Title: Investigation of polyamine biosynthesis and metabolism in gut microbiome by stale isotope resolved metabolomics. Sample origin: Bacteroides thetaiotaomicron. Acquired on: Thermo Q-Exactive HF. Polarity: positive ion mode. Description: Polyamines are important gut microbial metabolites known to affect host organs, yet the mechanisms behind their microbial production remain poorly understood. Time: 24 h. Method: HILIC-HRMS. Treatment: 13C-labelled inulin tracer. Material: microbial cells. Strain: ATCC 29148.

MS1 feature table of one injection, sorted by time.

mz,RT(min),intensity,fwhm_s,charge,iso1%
183.1604,0.54,8.6e5,2,-,-
260.1867,0.54,7.7e5,2,-,-
157.0971,0.54,7.6e5,2,-,-
199.1189,0.54,7.6e5,2,-,-
231.1350,0.54,7.5e5,2,-,-
233.1396,0.54,7.5e5,3,-,-
219.1351,0.54,7.2e5,2,-,-
158.0923,0.54,7.0e5,2,-,-
216.1241,0.54,6.7e5,2,-,-
220.1191,0.54,6.7e5,2,-,-
171.1126,0.54,6.5e5,2,-,-
244.1555,0.54,6.5e5,2,-,-
210.1235,0.54,6.4e5,2,-,-
219.1238,0.54,6.2e5,2,-,-
90.0917,0.54,6.2e5,2,-,-
258.1711,0.54,6.1e5,3,-,-
274.1659,0.54,5.9e5,2,-,-
260.1504,0.54,5.7e5,2,-,-
206.1286,0.54,5.6e5,2,-,-
143.0814,0.54,5.6e5,2,-,-
192.1127,0.54,5.4e5,2,-,-
202.1085,0.54,4.7e5,2,-,-
194.1035,0.54,4.5e5,2,-,-
196.1078,0.54,4.3e5,2,-,-
205.1080,0.54,4.1e5,2,-,-
206.1035,0.54,4.1e5,2,-,-
169.0971,0.54,4.0e5,2,-,-
185.1033,0.54,3.6e5,2,-,-
232.1190,0.54,2.9e5,3,-,-
215.1286,0.54,2.9e5,2,-,-
226.1297,0.54,2.8e5,4,-,-
157.1335,0.55,3.0e6,4,-,-
118.0864,0.55,1.4e6,2,-,-
143.1543,0.55,1.1e6,3,-,-
167.1542,0.55,8.4e5,3,-,-
145.1335,0.55,7.9e5,3,-,-
72.0814,0.56,3.2e6,3,-,-
122.0578,0.56,1.6e6,3,-,-
159.1492,0.56,1.3e6,3,-,-
171.1603,0.56,9.8e5,3,-,-
